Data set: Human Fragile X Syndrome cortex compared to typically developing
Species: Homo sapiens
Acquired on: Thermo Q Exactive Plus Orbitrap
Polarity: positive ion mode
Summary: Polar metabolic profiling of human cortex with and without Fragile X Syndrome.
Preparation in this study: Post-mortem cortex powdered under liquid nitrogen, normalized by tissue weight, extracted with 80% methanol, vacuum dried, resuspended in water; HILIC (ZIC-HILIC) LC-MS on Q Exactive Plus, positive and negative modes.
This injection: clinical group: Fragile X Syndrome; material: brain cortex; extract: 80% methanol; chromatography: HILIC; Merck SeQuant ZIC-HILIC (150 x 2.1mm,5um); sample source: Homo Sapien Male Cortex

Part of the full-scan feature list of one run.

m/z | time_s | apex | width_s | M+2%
575.124 | 350 | 9.1e5 | 26 | -
137.050 | 350 | 8.0e5 | 22 | -
150.058 | 352 | 1.9e7 | 10 | 4
133.032 | 352 | 7.3e6 | 14 | 5
175.071 | 352 | 2.7e6 | 19 | -
104.053 | 352 | 2.5e6 | 9 | -
307.044 | 353 | 4.4e6 | 35 | -
473.178 | 353 | 6.2e5 | 17 | -
118.092 | 353 | 5.9e5 | 14 | -
291.070 | 355 | 7.8e6 | 33 | -
104.053 | 355 | 2.1e6 | 10 | -
188.071 | 356 | 9.8e6 | 19 | -
205.097 | 356 | 5.1e6 | 19 | -
137.041 | 356 | 6.7e5 | 7 | -
251.069 | 358 | 2.8e6 | 19 | 4
104.107 | 358 | 1.2e6 | 6 | -
114.092 | 358 | 7.0e5 | 184 | -
210.196 | 358 | 6.4e5 | 167 | -
113.108 | 359 | 3.7e6 | 17 | -
189.087 | 359 | 6.7e5 | 23 | -
322.187 | 359 | 6.7e5 | 25 | -
157.079 | 361 | 4.3e6 | 4 | 4
111.092 | 361 | 3.2e6 | 12 | -
139.123 | 361 | 3.1e6 | 38 | -
155.154 | 361 | 2.5e6 | 6 | -
215.154 | 361 | 2.0e6 | 7 | -
185.111 | 361 | 1.7e6 | 6 | -
123.055 | 361 | 1.5e6 | 139 | -
146.980 | 361 | 1.2e6 | 6 | -
279.093 | 361 | 1.0e6 | 6 | -
155.054 | 361 | 8.7e5 | 16 | -
215.048 | 361 | 8.0e5 | 22 | -
72.081 | 361 | 7.7e5 | 14 | -
161.092 | 362 | 1.5e6 | 27 | -
201.087 | 363 | 3.5e6 | 23 | -
98.985 | 363 | 1.1e6 | 30 | -
273.051 | 363 | 6.0e5 | 16 | -
194.048 | 365 | 3.7e6 | 23 | 5
176.038 | 365 | 3.6e6 | 16 | 4
158.027 | 365 | 1.5e6 | 20 | -
138.055 | 365 | 1.3e6 | 26 | -
100.112 | 365 | 6.4e5 | 64 | -
246.108 | 365 | 5.8e5 | 20 | -
88.076 | 366 | 3.3e6 | 69 | -
183.078 | 366 | 2.6e6 | 108 | -
130.159 | 366 | 1.7e6 | 29 | -
104.071 | 366 | 1.1e6 | 7 | -
100.051 | 369 | 6.2e5 | 17 | -
111.092 | 371 | 2.0e6 | 12 | -
144.982 | 371 | 1.8e6 | 6 | -
104.071 | 371 | 1.2e6 | 7 | -
146.980 | 371 | 7.5e5 | 6 | -
115.123 | 371 | 7.3e5 | 61 | -
282.120 | 372 | 1.1e6 | 20 | -
139.050 | 372 | 1.0e6 | 20 | -
112.051 | 374 | 2.1e6 | 19 | 4
186.076 | 374 | 6.5e5 | 33 | -
244.093 | 374 | 6.1e5 | 19 | -
204.087 | 375 | 1.2e6 | 33 | -
187.108 | 376 | 3.6e6 | 30 | -
224.128 | 376 | 2.1e6 | 61 | -
244.079 | 376 | 9.8e5 | 35 | -
191.103 | 376 | 9.6e5 | 35 | -
118.087 | 379 | 1.2e7 | 9 | -
157.061 | 381 | 7.5e5 | 20 | -
203.139 | 382 | 2.2e6 | 45 | -
288.203 | 382 | 1.1e6 | 56 | -
139.123 | 385 | 1.7e6 | 7 | -
185.111 | 385 | 7.1e5 | 6 | -
104.071 | 387 | 1.7e6 | 26 | -
130.086 | 387 | 1.1e6 | 10 | -
170.092 | 388 | 2.8e7 | 23 | 1
124.087 | 388 | 5.2e6 | 22 | -
267.059 | 388 | 1.4e6 | 16 | -
160.097 | 390 | 3.2e6 | 20 | -
130.086 | 391 | 1.4e6 | 13 | -
234.077 | 392 | 1.7e6 | 39 | -
310.176 | 392 | 1.2e6 | 41 | -
118.086 | 394 | 2.3e7 | 25 | -
72.081 | 395 | 9.7e6 | 9 | -
260.197 | 395 | 1.1e6 | 27 | -
214.091 | 395 | 7.2e5 | 130 | -
217.118 | 397 | 9.3e5 | 30 | -
257.124 | 397 | 6.1e5 | 26 | -
212.095 | 398 | 1.6e7 | 132 | -
74.097 | 398 | 8.9e6 | 59 | -
157.079 | 398 | 6.7e6 | 6 | -
158.096 | 398 | 5.0e6 | 6 | -
171.149 | 398 | 5.0e6 | 79 | -
111.092 | 398 | 4.9e6 | 6 | -
155.154 | 398 | 4.0e6 | 6 | -
215.154 | 398 | 3.6e6 | 6 | -
139.123 | 398 | 3.4e6 | 14 | -
113.108 | 398 | 3.2e6 | 20 | -
185.111 | 398 | 2.7e6 | 6 | -
104.107 | 398 | 2.7e6 | 6 | -
144.982 | 398 | 2.0e6 | 6 | -
98.985 | 398 | 1.3e6 | 40 | -
146.980 | 398 | 9.3e5 | 6 | -
172.112 | 398 | 8.4e5 | 6 | -
137.107 | 398 | 8.1e5 | 7 | -
279.093 | 398 | 7.0e5 | 6 | -
156.042 | 398 | 6.2e5 | 10 | -
152.057 | 400 | 9.4e6 | 9 | -
72.081 | 400 | 8.5e6 | 9 | -
227.114 | 400 | 8.7e5 | 35 | -
246.108 | 401 | 6.8e5 | 20 | -
90.092 | 403 | 6.1e5 | 23 | -
116.071 | 404 | 6.9e7 | 9 | -
306.081 | 405 | 5.3e6 | 26 | -
139.123 | 407 | 2.0e6 | 12 | -
215.154 | 407 | 1.0e6 | 6 | -
152.057 | 408 | 1.3e7 | 12 | -
284.099 | 408 | 7.4e6 | 20 | -
162.112 | 408 | 4.4e6 | 4 | -
322.054 | 408 | 2.6e6 | 27 | 8
198.089 | 410 | 2.6e6 | 23 | -
589.172 | 410 | 1.0e6 | 20 | -
146.092 | 410 | 8.1e5 | 19 | -
116.071 | 411 | 9.8e7 | 7 | -
70.066 | 411 | 6.3e6 | 22 | -
136.076 | 411 | 2.5e6 | 7 | -
165.055 | 411 | 2.0e6 | 7 | -
241.154 | 411 | 1.4e6 | 29 | -
206.102 | 416 | 1.2e6 | 27 | -
116.067 | 416 | 6.8e5 | 17 | -
118.086 | 417 | 8.4e6 | 39 | -
117.074 | 417 | 5.4e6 | 14 | -
122.081 | 417 | 8.3e5 | 6 | -
163.053 | 417 | 6.8e5 | 51 | -
88.076 | 418 | 2.8e6 | 6 | -
123.044 | 418 | 2.1e6 | 17 | -
139.123 | 420 | 1.6e6 | 6 | -
91.055 | 420 | 1.1e6 | 23 | -
182.081 | 421 | 1.2e7 | 19 | -
136.076 | 421 | 4.9e6 | 16 | -
229.154 | 421 | 4.2e6 | 23 | -
165.054 | 421 | 4.1e6 | 16 | -
213.098 | 421 | 1.3e6 | 132 | -
147.044 | 421 | 1.1e6 | 19 | -
250.051 | 421 | 7.1e5 | 98 | -
115.123 | 421 | 6.3e5 | 62 | -
119.049 | 423 | 1.3e6 | 19 | -
218.113 | 423 | 1.0e6 | 27 | -
240.095 | 423 | 6.8e5 | 19 | -
74.097 | 424 | 5.4e6 | 27 | -
157.079 | 424 | 2.5e6 | 10 | 4
139.123 | 424 | 1.6e6 | 14 | -
144.982 | 424 | 1.2e6 | 6 | -
146.980 | 424 | 5.8e5 | 6 | -
162.112 | 426 | 1.1e8 | 10 | -
88.076 | 426 | 3.1e6 | 48 | -
146.118 | 427 | 3.7e6 | 10 | -
122.081 | 429 | 4.0e6 | 17 | -
175.058 | 429 | 2.5e6 | 17 | -
217.154 | 429 | 7.4e5 | 17 | -
104.071 | 430 | 1.3e6 | 27 | -
162.105 | 430 | 1.1e6 | 19 | -
215.154 | 431 | 1.2e6 | 7 | -
104.107 | 431 | 6.5e5 | 6 | -
162.112 | 433 | 1.5e8 | 7 | 1
146.118 | 433 | 5.4e6 | 6 | -
385.128 | 433 | 4.5e6 | 19 | 4
160.133 | 433 | 1.9e6 | 19 | -
248.124 | 433 | 8.1e5 | 32 | -
274.187 | 434 | 1.7e6 | 23 | -
119.086 | 434 | 6.2e5 | 7 | -
163.110 | 434 | 5.8e5 | 16 | -
244.129 | 436 | 1.2e6 | 25 | -
162.118 | 436 | 7.3e5 | 20 | -
113.108 | 437 | 2.4e6 | 28 | -
173.092 | 439 | 1.7e6 | 25 | -
139.123 | 440 | 1.6e6 | 6 | -
157.079 | 440 | 1.5e6 | 9 | -
215.154 | 440 | 1.1e6 | 6 | -
243.109 | 440 | 7.9e5 | 23 | -
104.107 | 440 | 7.0e5 | 6 | -
185.111 | 440 | 6.0e5 | 10 | -
279.118 | 444 | 6.3e5 | 17 | -
203.053 | 446 | 3.0e6 | 19 | -
246.181 | 446 | 1.5e6 | 17 | -
203.103 | 446 | 1.2e6 | 22 | -
104.071 | 447 | 2.2e6 | 35 | -
262.128 | 450 | 1.6e6 | 16 | -
247.058 | 450 | 1.4e6 | 16 | -
270.119 | 452 | 6.8e5 | 20 | -
114.066 | 453 | 4.1e6 | 33 | -
146.165 | 456 | 5.9e5 | 91 | -
254.069 | 457 | 7.0e5 | 17 | -
233.063 | 459 | 2.3e6 | 16 | -
205.068 | 460 | 1.3e7 | 14 | 1
118.086 | 462 | 7.8e6 | 23 | -
104.107 | 462 | 2.0e6 | 6 | -
74.097 | 463 | 5.1e6 | 23 | -
247.140 | 465 | 2.0e6 | 16 | -
119.086 | 465 | 6.1e5 | 12 | -
311.091 | 465 | 6.0e5 | 25 | -
191.103 | 466 | 1.7e6 | 14 | -
110.072 | 466 | 1.1e6 | 7 | -
157.079 | 468 | 4.0e6 | 6 | -
215.154 | 468 | 2.4e6 | 4 | -
155.154 | 468 | 2.0e6 | 6 | -
111.092 | 468 | 1.9e6 | 68 | -
185.111 | 468 | 1.6e6 | 6 | -
139.123 | 468 | 1.6e6 | 32 | -
133.080 | 468 | 1.6e6 | 4 | -
86.097 | 468 | 1.5e6 | 6 | -
156.077 | 469 | 5.3e6 | 7 | -
120.066 | 469 | 3.7e6 | 7 | -
176.092 | 469 | 1.9e6 | 14 | -
290.134 | 470 | 2.7e6 | 16 | -
274.092 | 470 | 2.0e6 | 16 | -
310.113 | 472 | 1.3e6 | 14 | -
292.102 | 472 | 9.8e5 | 14 | -
134.081 | 473 | 1.6e6 | 6 | -
296.066 | 473 | 1.6e6 | 20 | -
120.066 | 475 | 5.8e6 | 11 | -
74.061 | 475 | 1.7e6 | 16 | -
184.073 | 475 | 1.6e6 | 17 | -
361.087 | 475 | 6.5e5 | 16 | -
258.110 | 476 | 3.1e8 | 19 | 1
156.077 | 476 | 9.5e6 | 11 | -
104.107 | 476 | 9.5e6 | 6 | -
280.092 | 476 | 5.8e6 | 23 | -
110.072 | 476 | 3.7e6 | 13 | -
336.087 | 476 | 3.4e6 | 19 | -
102.055 | 476 | 1.7e6 | 13 | -
125.000 | 476 | 6.0e5 | 17 | -
133.074 | 478 | 8.6e6 | 4 | -
362.083 | 478 | 2.4e6 | 17 | -
284.106 | 478 | 1.6e6 | 19 | -
259.107 | 478 | 1.1e6 | 19 | -
348.070 | 478 | 7.2e5 | 21 | -
262.102 | 478 | 7.0e5 | 11 | -
104.107 | 479 | 1.0e7 | 22 | -
515.213 | 479 | 4.2e6 | 11 | -
258.099 | 479 | 1.8e6 | 20 | -
258.092 | 479 | 9.0e5 | 16 | -
132.069 | 481 | 4.5e6 | 21 | -
537.194 | 481 | 1.3e6 | 14 | -
389.179 | 483 | 5.2e6 | 14 | -
132.060 | 483 | 1.8e6 | 23 | -
132.068 | 485 | 2.6e6 | 21 | -
90.055 | 486 | 3.6e7 | 11 | -
132.083 | 486 | 5.1e6 | 24 | -
132.077 | 489 | 1.7e9 | 26 | -
147.076 | 489 | 5.1e6 | 6 | -
115.050 | 489 | 9.3e5 | 24 | -
263.146 | 492 | 1.5e7 | 19 | -
132.082 | 492 | 1.4e7 | 23 | -
132.072 | 492 | 1.2e7 | 20 | -
114.066 | 493 | 1.7e7 | 21 | -
84.045 | 493 | 4.2e6 | 6 | -
285.128 | 493 | 7.5e5 | 7 | -
132.081 | 495 | 8.9e6 | 26 | -
132.063 | 495 | 2.3e6 | 20 | -
154.059 | 495 | 1.1e6 | 14 | -
136.048 | 495 | 1.1e6 | 14 | -
87.056 | 495 | 7.6e5 | 26 | -
525.284 | 495 | 6.5e5 | 11 | -
133.074 | 496 | 1.9e7 | 23 | -
132.072 | 496 | 1.3e7 | 21 | -
132.092 | 496 | 3.8e6 | 9 | -
132.061 | 496 | 3.1e6 | 13 | -
132.087 | 496 | 3.0e6 | 23 | -
132.093 | 498 | 3.2e6 | 19 | -
132.125 | 498 | 1.7e6 | 21 | -
343.164 | 498 | 1.2e6 | 17 | -
133.080 | 499 | 5.7e7 | 6 | -
132.085 | 499 | 2.9e6 | 24 | -
132.088 | 499 | 1.4e6 | 11 | -
361.164 | 499 | 5.8e5 | 9 | -
84.045 | 501 | 2.5e7 | 7 | -
130.054 | 501 | 1.6e6 | 16 | -
132.052 | 501 | 7.1e5 | 26 | -
132.056 | 501 | 6.4e5 | 10 | -
147.069 | 501 | 6.3e5 | 11 | -
101.071 | 502 | 3.7e6 | 7 | -
133.083 | 502 | 1.9e6 | 16 | -
129.066 | 503 | 2.3e7 | 14 | -
118.086 | 503 | 5.4e6 | 7 | -
169.058 | 503 | 3.6e6 | 13 | -
83.061 | 503 | 3.3e6 | 16 | -
203.223 | 503 | 1.7e6 | 74 | -
130.045 | 503 | 1.2e6 | 7 | -
151.048 | 503 | 8.6e5 | 13 | -
84.045 | 505 | 3.8e7 | 7 | -
230.096 | 505 | 3.0e6 | 16 | 9
130.057 | 505 | 6.2e5 | 14 | -
131.053 | 506 | 9.0e6 | 17 | 7
101.071 | 506 | 4.0e6 | 10 | -
261.144 | 506 | 9.1e5 | 26 | -
147.076 | 508 | 1.9e8 | 16 | 1
130.050 | 508 | 1.7e8 | 17 | 1
156.077 | 508 | 3.5e6 | 10 | -
86.060 | 508 | 1.7e6 | 4 | -
148.073 | 508 | 1.5e6 | 16 | -
146.165 | 508 | 6.6e5 | 36 | -
190.118 | 508 | 5.9e5 | 13 | -
84.045 | 509 | 3.9e7 | 11 | -
146.092 | 509 | 1.6e6 | 14 | -
171.076 | 509 | 5.9e5 | 14 | -
148.060 | 512 | 8.8e6 | 6 | -
126.022 | 512 | 7.7e6 | 14 | 4
74.097 | 512 | 4.4e6 | 43 | -
88.076 | 512 | 2.6e6 | 4 | -
256.093 | 512 | 2.5e6 | 20 | -
172.060 | 512 | 1.0e6 | 23 | -
134.045 | 512 | 9.1e5 | 4 | -
190.071 | 513 | 3.6e6 | 20 | -
87.044 | 515 | 1.6e7 | 7 | -
86.060 | 515 | 1.3e7 | 7 | -
202.071 | 515 | 1.0e6 | 21 | -
119.086 | 515 | 7.2e5 | 27 | -
227.114 | 515 | 5.9e5 | 23 | -
104.071 | 516 | 6.4e7 | 10 | -
88.076 | 516 | 2.7e6 | 6 | -
102.055 | 516 | 2.4e6 | 10 | -
264.119 | 518 | 1.5e6 | 20 | -
384.115 | 519 | 8.7e5 | 26 | -
308.091 | 520 | 9.3e6 | 24 | 4
156.077 | 520 | 5.3e6 | 13 | -
330.073 | 520 | 1.1e6 | 27 | -
148.060 | 522 | 5.5e7 | 9 | -
104.107 | 522 | 5.9e5 | 7 | -
87.045 | 523 | 2.9e7 | 7 | -
110.072 | 523 | 2.5e6 | 24 | -
106.050 | 523 | 8.7e5 | 17 | -
215.154 | 523 | 8.7e5 | 9 | -
104.071 | 525 | 7.1e7 | 14 | -
86.061 | 525 | 2.6e7 | 17 | -
84.045 | 525 | 1.5e7 | 11 | -
184.064 | 525 | 1.3e6 | 20 | -
184.084 | 525 | 7.5e5 | 20 | -
87.044 | 526 | 3.0e7 | 13 | -
88.040 | 526 | 4.1e6 | 11 | -
105.074 | 526 | 3.4e6 | 20 | -
262.050 | 527 | 4.1e6 | 27 | -
399.144 | 527 | 2.5e6 | 18 | 4
184.066 | 527 | 1.2e6 | 24 | -
86.097 | 527 | 9.5e5 | 17 | -
367.139 | 529 | 2.7e6 | 18 | -
198.052 | 529 | 1.7e6 | 21 | -
431.119 | 529 | 7.2e5 | 14 | -
185.071 | 529 | 7.0e5 | 24 | -
399.129 | 529 | 6.0e5 | 16 | -
216.063 | 530 | 1.0e7 | 23 | 1
125.000 | 530 | 1.1e6 | 23 | -
158.045 | 532 | 1.1e7 | 25 | -
116.034 | 532 | 1.5e6 | 18 | -
206.055 | 532 | 1.4e6 | 25 | -
148.056 | 532 | 6.4e5 | 27 | -
184.073 | 533 | 1.8e8 | 25 | 1
156.077 | 535 | 3.4e7 | 8 | -
178.123 | 535 | 2.1e6 | 23 | -
238.045 | 535 | 1.6e6 | 24 | -
148.067 | 535 | 6.0e5 | 20 | -
130.050 | 536 | 3.5e7 | 21 | -
102.055 | 536 | 6.5e6 | 25 | -
246.156 | 536 | 2.6e6 | 28 | -
148.060 | 537 | 8.8e7 | 21 | 1
218.150 | 537 | 1.9e6 | 23 | -
276.166 | 537 | 1.0e6 | 33 | -
74.024 | 537 | 6.3e5 | 26 | -
176.055 | 539 | 2.1e7 | 25 | -
134.045 | 539 | 1.8e7 | 27 | -
88.040 | 539 | 4.9e6 | 17 | -
198.037 | 539 | 2.8e6 | 23 | -
116.034 | 539 | 1.8e6 | 11 | -
159.048 | 539 | 7.4e5 | 28 | -
249.054 | 539 | 7.4e5 | 24 | -
159.076 | 540 | 3.3e6 | 17 | -
118.061 | 540 | 1.2e6 | 16 | -
110.072 | 542 | 1.3e7 | 20 | -
176.103 | 542 | 2.8e6 | 18 | -
224.103 | 542 | 9.2e5 | 20 | -
83.061 | 542 | 8.1e5 | 23 | -
156.077 | 543 | 4.9e7 | 14 | 1
241.129 | 543 | 2.5e7 | 19 | 1
223.119 | 543 | 3.8e6 | 19 | -
219.097 | 543 | 9.2e5 | 21 | -
114.066 | 544 | 3.9e6 | 444 | -
104.107 | 544 | 1.4e6 | 6 | -
215.154 | 544 | 1.1e6 | 6 | -
93.045 | 544 | 6.8e5 | 17 | -
185.111 | 544 | 5.9e5 | 9 | -
248.160 | 546 | 8.0e5 | 27 | -
489.114 | 547 | 1.3e6 | 21 | -
118.086 | 553 | 6.2e6 | 55 | -
276.119 | 553 | 2.2e6 | 25 | -
245.113 | 553 | 1.0e6 | 22 | -
249.108 | 553 | 7.2e5 | 26 | -
232.129 | 555 | 9.1e6 | 17 | 1
215.103 | 555 | 6.9e5 | 17 | -
275.052 | 555 | 5.8e5 | 17 | -
192.032 | 556 | 9.5e5 | 20 | -
132.077 | 560 | 2.1e6 | 38 | -
275.171 | 563 | 1.5e6 | 15 | -
303.177 | 563 | 8.0e5 | 19 | -
262.151 | 565 | 1.2e6 | 12 | -
